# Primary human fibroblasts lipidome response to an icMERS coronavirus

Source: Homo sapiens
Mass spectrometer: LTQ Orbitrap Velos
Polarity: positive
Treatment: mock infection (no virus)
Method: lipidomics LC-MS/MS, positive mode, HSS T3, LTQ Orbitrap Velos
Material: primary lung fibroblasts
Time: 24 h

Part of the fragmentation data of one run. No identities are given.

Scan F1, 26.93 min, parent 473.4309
455.470 [100]
417.333 [67]
456.428 [37]
414.374 [24]
416.019 [23]
413.200 [21]
441.218 [21]
386.249 [19]
429.307 [18]
388.941 [18]
428.465 [14]
437.234 [13]
237.155 [13]
457.457 [12]
442.366 [12]
244.219 [11]
465.021 [11]
311.372 [11]
391.216 [10]
388.082 [10]
371.236 [10]
323.327 [9]
233.045 [9]
430.335 [9]
427.771 [9]
431.305 [8]
446.288 [8]
399.369 [8]
403.352 [8]
373.382 [7]
410.350 [7]
278.067 [7]
228.257 [7]
173.083 [6]
438.654 [6]
152.933 [6]

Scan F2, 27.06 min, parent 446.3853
430.167 [100]
428.428 [60]
429.366 [57]
389.349 [18]
411.439 [17]
386.391 [15]
401.311 [11]
402.187 [10]
437.718 [10]
383.422 [10]
373.461 [9]
403.426 [9]
362.332 [9]
388.242 [7]
361.051 [7]
365.396 [7]
287.201 [7]
309.258 [6]
169.103 [6]
219.165 [6]
410.491 [6]
343.027 [5]
316.268 [5]
391.291 [5]
412.380 [5]
265.255 [5]
121.139 [5]
417.903 [5]
307.023 [4]
377.149 [4]
191.113 [4]
326.686 [4]
430.902 [4]
392.242 [4]
269.317 [4]
387.316 [4]

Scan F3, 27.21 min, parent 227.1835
210.157 [100]
209.128 [79]
192.114 [28]
174.174 [15]
191.193 [10]
211.160 [5]
193.152 [4]
125.072 [3]
208.171 [3]
167.147 [2]
151.101 [2]
173.170 [2]
184.165 [2]
135.095 [1]
185.228 [1]
171.193 [1]
95.096 [1]
124.068 [1]
169.125 [1]
175.227 [1]
141.111 [1]

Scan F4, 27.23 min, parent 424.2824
237.098 [100]
407.309 [75]
406.362 [46]
266.111 [32]
422.276 [18]
265.192 [18]
378.388 [13]
282.210 [12]
364.184 [9]
415.476 [8]
327.377 [8]
310.216 [5]
366.294 [4]
388.407 [4]
236.232 [4]
365.141 [4]
379.273 [4]
340.198 [4]
239.109 [4]
389.349 [3]
140.018 [2]
311.238 [2]
237.932 [2]
312.262 [2]
266.898 [2]
383.059 [2]
301.179 [2]
251.215 [2]
396.489 [2]
285.187 [2]
322.358 [2]
154.100 [2]
377.650 [2]
263.964 [2]
274.242 [2]
139.035 [2]

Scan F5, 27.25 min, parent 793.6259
608.697 [100]
708.358 [71]
775.614 [53]
735.643 [34]
709.336 [34]
750.305 [26]
653.583 [23]
678.506 [19]
749.161 [18]
465.344 [17]
695.595 [17]
703.976 [17]
784.641 [16]
617.608 [16]
665.486 [15]
429.291 [15]
670.943 [15]
606.632 [14]
183.992 [14]
694.198 [13]
371.195 [13]
611.973 [13]
681.496 [13]
776.605 [13]
322.860 [13]
539.381 [11]
479.118 [10]
618.505 [10]
718.284 [10]
719.458 [9]
448.229 [9]
549.754 [8]
333.265 [8]
731.744 [8]
620.701 [8]
454.276 [8]

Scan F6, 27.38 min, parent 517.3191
499.464 [100]
323.273 [83]
321.159 [59]
457.351 [38]
500.434 [29]
391.294 [25]
377.272 [22]
443.265 [16]
471.360 [14]
233.119 [14]
456.658 [13]
155.110 [12]
508.564 [12]
421.393 [11]
432.228 [11]
405.476 [10]
235.266 [10]
509.446 [9]
199.191 [9]
433.061 [9]
485.454 [9]
117.033 [9]
431.218 [9]
473.546 [9]
187.028 [8]
354.929 [8]
373.384 [8]
340.362 [8]
351.265 [7]
464.046 [7]
225.057 [7]
419.492 [7]
307.162 [7]
474.459 [7]
310.278 [7]
370.430 [6]

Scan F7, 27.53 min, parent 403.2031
347.274 [100]
385.303 [16]
329.268 [14]
283.270 [12]
291.186 [8]
348.320 [8]
386.249 [5]
343.199 [4]
361.286 [2]
359.192 [2]
301.261 [2]
327.825 [2]
367.407 [2]
139.144 [2]
371.436 [2]
315.344 [1]
163.202 [1]
318.084 [1]
392.902 [1]
305.665 [1]
344.200 [1]
394.948 [1]
211.182 [1]
377.033 [1]

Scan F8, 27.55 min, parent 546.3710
529.463 [100]
487.325 [70]
528.482 [40]
488.391 [22]
483.576 [13]
461.188 [11]
470.697 [10]
537.682 [10]
510.415 [10]
325.048 [8]
486.319 [7]
397.313 [7]
410.334 [6]
503.243 [6]
287.329 [5]
456.325 [5]
489.238 [5]
405.838 [5]
462.241 [5]
501.444 [5]
305.856 [4]
158.927 [4]
215.151 [4]
458.673 [4]
535.474 [4]
122.914 [4]
367.264 [4]
372.176 [4]
383.280 [4]
278.051 [3]
175.039 [3]
374.352 [3]
459.503 [3]
313.263 [3]
484.399 [3]
516.933 [3]

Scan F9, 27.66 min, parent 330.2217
270.242 [100]
128.954 [48]
98.984 [28]
148.097 [26]
160.003 [17]
323.915 [17]
140.889 [16]
302.686 [16]
115.033 [16]
124.853 [15]

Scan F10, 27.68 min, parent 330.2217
270.276 [100]
313.274 [16]
254.062 [15]
253.131 [12]
272.322 [11]
175.110 [8]
161.070 [7]
322.170 [7]
244.005 [7]
267.327 [6]
285.294 [6]
245.040 [5]
185.121 [5]
246.306 [5]
287.126 [4]
190.180 [4]
243.189 [4]
227.249 [4]
288.229 [4]
203.145 [3]
249.154 [3]
80.968 [3]
256.180 [3]
86.960 [3]
148.105 [2]
255.042 [2]
294.224 [2]
138.094 [2]
129.043 [2]
144.954 [2]
289.247 [2]
116.043 [2]
295.256 [2]
111.116 [2]
183.151 [1]
74.035 [1]

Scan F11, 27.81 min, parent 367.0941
309.064 [100]
349.367 [60]
340.090 [49]
307.326 [8]
137.153 [6]
225.224 [6]
348.336 [6]
109.118 [5]
237.204 [5]
323.379 [5]
245.244 [5]
306.199 [4]
233.201 [4]
165.137 [4]
179.199 [4]
350.421 [4]
191.150 [4]
163.175 [4]
265.145 [4]
151.112 [3]
189.019 [3]
325.131 [3]
305.070 [3]
205.163 [3]
293.320 [3]
340.882 [3]
127.069 [3]
322.253 [2]
283.034 [2]
247.251 [2]
214.116 [2]
167.086 [2]
169.140 [2]
95.099 [2]
291.329 [2]
113.101 [2]

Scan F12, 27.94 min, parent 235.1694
118.143 [100]
217.257 [43]
193.073 [13]
179.187 [11]
177.129 [9]
81.114 [7]
129.009 [4]
176.115 [3]
132.171 [3]
109.028 [3]
151.198 [3]
203.108 [3]
131.038 [3]
121.109 [3]
189.170 [2]
107.096 [2]
123.121 [2]
95.107 [2]
163.108 [2]
137.133 [2]
89.117 [2]
147.034 [1]

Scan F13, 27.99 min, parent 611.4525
594.566 [100]
356.171 [19]
355.288 [13]
593.542 [8]
357.216 [8]
553.402 [6]
526.297 [5]
527.406 [4]
551.310 [4]
552.426 [3]
578.368 [2]
281.174 [2]
579.284 [2]
597.933 [2]
371.328 [2]
595.562 [2]
565.507 [2]
596.309 [2]
528.120 [2]
407.386 [2]
253.211 [1]
221.103 [1]
419.272 [1]
349.049 [1]
577.550 [1]
469.257 [1]
503.250 [1]
494.188 [1]
478.514 [1]
569.110 [1]
580.128 [1]
567.660 [1]

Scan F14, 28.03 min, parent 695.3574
677.256 [100]
571.740 [59]
637.555 [57]
593.555 [45]
639.514 [44]
610.821 [40]
632.574 [35]
594.555 [29]
635.204 [23]
609.090 [22]
443.201 [22]
664.519 [22]
651.225 [19]
649.813 [17]
595.390 [16]
653.512 [16]
537.785 [15]
681.314 [13]
506.435 [13]
659.485 [11]
678.317 [11]
583.585 [11]
638.260 [10]
668.936 [10]
496.518 [9]
357.150 [9]
642.529 [9]
302.798 [9]
615.434 [9]
353.417 [9]
437.327 [9]
531.768 [8]
657.640 [8]
559.504 [8]
575.483 [8]
463.430 [8]

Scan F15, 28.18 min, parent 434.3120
416.432 [100]
417.457 [50]
322.944 [39]
376.351 [26]
374.316 [25]
320.947 [25]
377.343 [24]
415.411 [16]
325.124 [13]
390.264 [13]
378.287 [13]
324.204 [12]
362.433 [11]
398.792 [11]
308.370 [10]
389.316 [10]
250.253 [10]
392.283 [9]
123.057 [9]
315.274 [8]
349.807 [8]
395.936 [8]
165.103 [8]
359.392 [8]
210.977 [7]
388.428 [7]
304.265 [7]
121.161 [7]
178.093 [6]
372.115 [6]
352.406 [6]
348.892 [6]
423.675 [6]
163.157 [6]
402.408 [6]
283.003 [5]

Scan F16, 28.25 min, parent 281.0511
281.051 [100]
123.117 [1]
95.086 [1]
263.238 [1]
149.136 [1]
224.953 [1]
254.005 [1]
109.102 [1]
104.865 [1]
235.876 [1]

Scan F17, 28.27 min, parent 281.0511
263.290 [100]
264.202 [15]
168.871 [12]
207.252 [11]
235.161 [9]
253.216 [9]
137.123 [8]
239.256 [7]
85.023 [7]
165.158 [7]
211.212 [5]
129.092 [5]
145.090 [4]
195.891 [4]
127.096 [4]
221.222 [4]
132.119 [3]
179.209 [3]
241.009 [3]
193.178 [3]
210.193 [3]
155.171 [3]
161.166 [2]
197.963 [2]
132.974 [2]
266.314 [2]
120.995 [2]
189.234 [2]
181.056 [1]
87.112 [1]
267.101 [1]
141.067 [1]

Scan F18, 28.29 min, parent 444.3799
429.133 [100]
427.397 [70]
426.416 [68]
359.186 [33]
325.331 [25]
318.219 [24]
384.355 [21]
283.232 [17]
388.291 [16]
223.236 [16]
176.989 [15]
381.345 [15]
359.903 [12]
424.370 [11]
324.209 [11]
402.195 [9]
151.168 [9]
250.011 [9]
148.998 [9]
224.244 [9]
286.223 [8]
326.360 [8]
401.163 [7]
357.320 [7]
366.269 [7]
328.993 [7]
399.452 [7]
383.438 [7]
313.334 [6]
428.191 [6]
298.232 [6]
327.330 [6]
275.301 [6]
301.218 [6]
409.420 [6]
386.262 [6]

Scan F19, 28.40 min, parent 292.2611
292.261 [100]
128.954 [31]
227.224 [5]
253.793 [5]
255.826 [5]
119.079 [4]
160.847 [4]
167.213 [4]
198.093 [4]

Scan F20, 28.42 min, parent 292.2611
274.279 [100]
257.222 [42]
207.054 [39]
247.021 [26]
264.256 [23]
128.937 [23]
153.109 [22]
239.198 [19]
165.139 [18]
233.140 [17]
269.284 [16]
192.209 [14]
126.170 [12]
144.096 [10]
215.200 [10]
151.115 [10]
236.201 [9]
276.122 [9]
250.204 [9]
210.203 [9]
191.219 [8]
125.117 [7]
234.187 [7]
246.235 [6]
207.856 [5]
164.205 [5]
131.072 [5]
110.060 [5]
101.018 [5]
290.086 [4]
230.214 [4]
204.188 [3]
249.165 [3]
180.865 [3]

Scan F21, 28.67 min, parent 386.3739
368.326 [100]
369.297 [58]
341.379 [53]
301.302 [22]
343.168 [21]
351.308 [19]
342.116 [17]
344.175 [15]
310.382 [12]
260.150 [11]
255.176 [11]
304.947 [11]
217.206 [10]
328.305 [10]
175.217 [10]
340.702 [9]
306.352 [9]
302.249 [9]
268.070 [9]
257.274 [8]
271.282 [8]
123.998 [8]
358.392 [8]
241.217 [7]
186.236 [7]
329.307 [7]
215.122 [7]
88.112 [6]
226.193 [6]
204.200 [6]
199.157 [6]
354.369 [6]
208.158 [6]
121.152 [5]
361.238 [5]
372.231 [5]

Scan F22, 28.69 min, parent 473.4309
455.392 [100]
417.392 [54]
456.430 [41]
413.262 [38]
429.333 [34]
415.273 [32]
410.710 [32]
437.475 [23]
389.062 [23]
414.493 [19]
443.253 [18]
427.754 [18]
416.340 [17]
327.072 [15]
385.382 [15]
263.301 [13]
347.325 [13]
339.358 [12]
312.264 [12]
348.415 [11]
316.148 [11]
399.298 [11]
329.035 [11]
465.886 [11]
343.275 [10]
431.025 [10]
345.352 [10]
444.355 [10]
221.219 [10]
351.405 [9]
457.319 [9]
428.516 [9]
367.856 [8]
406.407 [8]
251.226 [8]
357.000 [8]

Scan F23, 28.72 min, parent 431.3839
245.164 [100]
244.130 [86]
228.226 [68]
229.156 [60]
415.318 [25]
173.066 [20]
174.111 [20]
227.132 [19]
320.980 [16]
209.113 [15]
350.394 [14]
414.439 [13]
199.192 [12]
198.215 [11]
322.897 [11]
163.121 [11]
164.170 [10]
193.228 [9]
387.280 [8]
273.283 [8]
210.187 [7]
211.054 [7]
372.270 [7]
181.148 [6]
341.387 [6]
212.150 [6]
230.181 [6]
176.205 [6]
226.187 [5]
192.158 [5]
175.146 [5]
200.207 [5]
95.091 [5]
150.163 [4]
194.173 [4]
132.154 [4]

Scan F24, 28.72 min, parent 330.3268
313.300 [100]
312.322 [16]
201.251 [9]
302.232 [8]
327.151 [8]

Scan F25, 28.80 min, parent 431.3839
311.294 [100]
312.298 [52]
98.984 [30]
208.954 [8]
109.101 [5]
95.085 [4]
175.148 [4]
163.149 [3]
228.195 [3]
97.101 [3]
361.025 [2]
121.101 [2]
181.968 [2]
250.811 [2]
137.933 [2]
107.084 [2]
126.136 [2]
136.939 [2]

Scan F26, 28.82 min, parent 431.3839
244.136 [100]
228.203 [57]
173.088 [22]
311.356 [16]
227.167 [13]
198.169 [12]
209.123 [11]
163.105 [9]
226.170 [9]
181.149 [8]
193.151 [7]
175.121 [7]
191.122 [5]
211.153 [5]
272.197 [5]
245.099 [4]
340.353 [4]
273.246 [4]
149.094 [3]
413.455 [3]
208.143 [3]
229.243 [3]
131.061 [3]
321.008 [3]
95.049 [3]
106.994 [2]
147.074 [2]
319.031 [2]
385.686 [2]
109.121 [2]
133.103 [2]
373.295 [1]
135.113 [1]
343.094 [1]
81.021 [1]
121.127 [1]

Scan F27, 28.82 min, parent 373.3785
373.378 [100]
128.954 [58]
284.264 [46]
246.958 [31]
240.299 [27]
153.808 [26]
279.896 [25]
206.121 [24]
337.867 [24]
94.916 [22]

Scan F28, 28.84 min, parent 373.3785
355.356 [100]
357.260 [69]
317.240 [40]
297.283 [30]
289.213 [29]
329.318 [26]
346.020 [24]
313.221 [23]
358.156 [23]
191.208 [22]
327.783 [19]
310.298 [19]
245.245 [16]
337.320 [15]
343.873 [14]
109.120 [14]
237.090 [13]
129.160 [12]
233.250 [11]
219.028 [11]
121.131 [11]
225.051 [10]
149.032 [10]
301.986 [10]
283.306 [10]
231.255 [10]
295.250 [9]
247.187 [9]
318.251 [9]
347.891 [8]
286.281 [8]
146.988 [7]
123.124 [7]
314.346 [7]
245.986 [7]
291.818 [7]

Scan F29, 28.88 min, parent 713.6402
328.399 [100]
695.662 [84]
655.675 [78]
631.405 [62]
671.228 [58]
702.554 [58]
629.451 [42]
653.556 [39]
686.717 [37]
639.884 [36]
628.433 [35]
384.341 [29]
677.584 [26]
660.746 [26]
665.748 [25]
651.479 [24]
530.332 [20]
696.776 [18]
632.427 [18]
679.042 [17]
491.596 [15]
350.366 [14]
650.270 [14]
307.237 [13]
643.591 [11]
284.291 [11]
663.783 [11]
669.132 [11]
610.678 [11]
586.775 [10]
418.453 [10]
510.445 [9]
228.086 [9]
291.118 [9]
688.505 [9]
673.919 [9]

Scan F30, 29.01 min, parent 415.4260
397.439 [100]
130.965 [37]
341.398 [37]
359.275 [29]
330.830 [23]
249.291 [22]
373.320 [18]
327.210 [16]
406.839 [15]
369.289 [14]
111.033 [12]
384.668 [10]
399.300 [10]
123.025 [9]
148.054 [9]
357.178 [9]
297.173 [8]
312.300 [8]
383.406 [8]
371.448 [7]
218.040 [7]
268.200 [7]
207.162 [7]
328.133 [6]
245.165 [6]
197.134 [6]
395.370 [6]
285.246 [6]
199.167 [6]
284.243 [6]
178.102 [5]
333.114 [5]
353.369 [5]
149.050 [5]
289.301 [5]
93.033 [4]

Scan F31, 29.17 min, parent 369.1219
149.045 [100]
281.051 [48]
299.061 [36]
340.357 [31]
147.065 [17]
167.055 [16]
341.360 [13]
95.085 [6]
327.079 [6]
295.299 [6]
109.101 [4]
225.044 [4]
309.210 [4]
128.952 [3]
123.116 [3]
106.086 [2]
313.179 [2]
224.852 [2]
360.431 [2]
141.139 [2]
342.250 [2]
103.896 [2]
299.099 [2]

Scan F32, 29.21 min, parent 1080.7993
1063.822 [100]
1063.099 [15]
385.404 [11]
485.306 [7]
341.380 [7]
811.621 [5]
1019.858 [5]
265.170 [4]
996.502 [3]
1045.652 [3]
1028.947 [3]
661.688 [3]
899.691 [3]
573.342 [2]
529.392 [2]
693.676 [2]
353.408 [2]
1064.995 [2]
441.449 [2]
711.423 [2]
781.983 [2]
749.277 [2]
309.174 [2]
487.301 [2]
649.594 [2]
755.768 [2]
951.703 [2]
381.091 [1]
547.436 [1]
975.972 [1]
912.469 [1]
289.241 [1]
995.689 [1]
1059.375 [1]
667.699 [1]
723.618 [1]

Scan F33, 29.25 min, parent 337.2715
307.252 [100]
337.268 [83]
301.207 [21]
123.065 [20]
295.332 [13]
193.184 [11]
320.309 [11]
277.122 [10]
168.953 [9]
147.079 [8]
279.214 [8]
125.032 [8]
137.123 [7]
161.186 [6]
291.323 [6]
181.170 [6]
294.177 [5]
149.146 [5]
249.106 [4]
253.113 [4]
263.323 [4]
265.201 [4]
183.079 [4]
331.075 [4]
241.176 [4]
197.080 [3]
243.205 [3]
223.214 [3]
310.283 [3]
219.162 [3]
237.229 [3]
303.361 [3]
207.036 [3]
256.209 [3]
127.102 [3]
190.991 [3]

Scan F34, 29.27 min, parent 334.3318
299.314 [100]
198.245 [87]
264.316 [44]
209.269 [34]
250.285 [33]
288.195 [29]
224.277 [29]
254.232 [24]
307.329 [24]
156.185 [23]
172.972 [17]
181.979 [17]
277.223 [17]
161.119 [16]
242.130 [16]
221.270 [16]
291.955 [13]
205.865 [12]
111.103 [12]
311.322 [11]
324.338 [9]
169.102 [9]
222.280 [9]
163.176 [9]
163.936 [8]
293.131 [8]
236.213 [7]
119.122 [7]
227.211 [7]
215.187 [7]
126.090 [6]
183.184 [6]
159.069 [6]
121.030 [6]

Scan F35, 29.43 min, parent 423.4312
140.087 [100]
405.458 [59]
377.418 [36]
367.371 [10]
378.365 [10]
363.422 [9]
406.405 [8]
141.148 [5]
335.331 [4]
381.323 [3]
394.368 [3]
122.987 [2]
301.377 [2]
121.039 [2]
352.147 [2]
364.238 [2]
172.136 [2]
311.239 [2]
151.173 [1]
391.430 [1]
414.940 [1]
185.073 [1]
95.043 [1]
203.121 [1]
269.314 [1]
281.331 [1]
345.228 [1]
225.273 [1]
279.111 [1]
309.264 [1]
163.180 [1]
283.307 [1]
337.723 [1]
179.204 [1]

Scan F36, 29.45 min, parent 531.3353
475.303 [100]
513.396 [48]
446.326 [16]
473.410 [13]
489.944 [11]
361.292 [10]
470.818 [8]
514.348 [8]
391.408 [8]
472.428 [8]
411.453 [7]
487.736 [7]
418.821 [6]
449.428 [6]
269.126 [6]
522.493 [6]
425.355 [6]
450.293 [5]
447.108 [4]
430.333 [4]
477.185 [4]
441.496 [4]
312.173 [4]
521.775 [4]
457.284 [4]
499.525 [3]
495.495 [3]
436.891 [3]
301.262 [3]
488.345 [3]
424.450 [3]
255.166 [3]
512.213 [3]
401.215 [3]
397.217 [3]
443.265 [3]

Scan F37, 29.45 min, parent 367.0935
97.101 [100]
240.232 [67]
198.184 [65]
111.117 [64]
226.216 [64]
123.117 [57]
128.953 [56]
137.133 [55]
212.200 [52]
95.085 [45]
349.304 [41]
109.101 [38]
206.904 [33]
221.929 [33]
179.105 [32]
275.882 [31]

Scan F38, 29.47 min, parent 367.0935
309.045 [100]
349.313 [86]
340.193 [45]
282.171 [18]
296.370 [15]
297.372 [13]
254.313 [13]
268.272 [12]
311.247 [11]
307.293 [8]
240.232 [8]
350.385 [8]
283.330 [8]
308.228 [7]
111.107 [6]
165.179 [6]
109.109 [5]
95.119 [5]
207.224 [5]
325.300 [5]
323.248 [5]
335.287 [5]
279.325 [5]
123.087 [5]
275.260 [5]
265.312 [5]
269.337 [5]
348.340 [4]
181.166 [4]
151.168 [4]
324.292 [3]
255.211 [3]
193.182 [3]
293.201 [3]
127.116 [3]
226.195 [3]

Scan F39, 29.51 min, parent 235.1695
118.079 [100]
217.209 [23]
179.219 [18]
193.110 [10]
177.200 [5]
133.018 [5]
175.115 [4]
151.125 [4]
119.031 [3]
123.105 [3]
173.163 [3]
135.160 [3]
189.195 [3]
89.062 [3]
146.041 [2]
218.125 [2]
109.116 [2]
191.116 [1]
137.112 [1]
176.041 [1]

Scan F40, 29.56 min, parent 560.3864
542.655 [100]
543.375 [69]
515.544 [29]
525.480 [26]
500.282 [26]
476.106 [21]
400.465 [19]
475.237 [17]
553.157 [16]
544.082 [16]
287.173 [15]
518.670 [14]
532.365 [14]
502.433 [13]
514.508 [12]
373.338 [12]
501.267 [11]
497.366 [10]
472.342 [9]
389.357 [9]
445.233 [9]
342.201 [9]
443.713 [9]
441.426 [8]
361.092 [8]
446.401 [8]
538.326 [8]
357.348 [8]
533.548 [8]
324.388 [8]
197.114 [7]
477.556 [7]
482.560 [7]
300.178 [7]
352.254 [7]
516.410 [7]
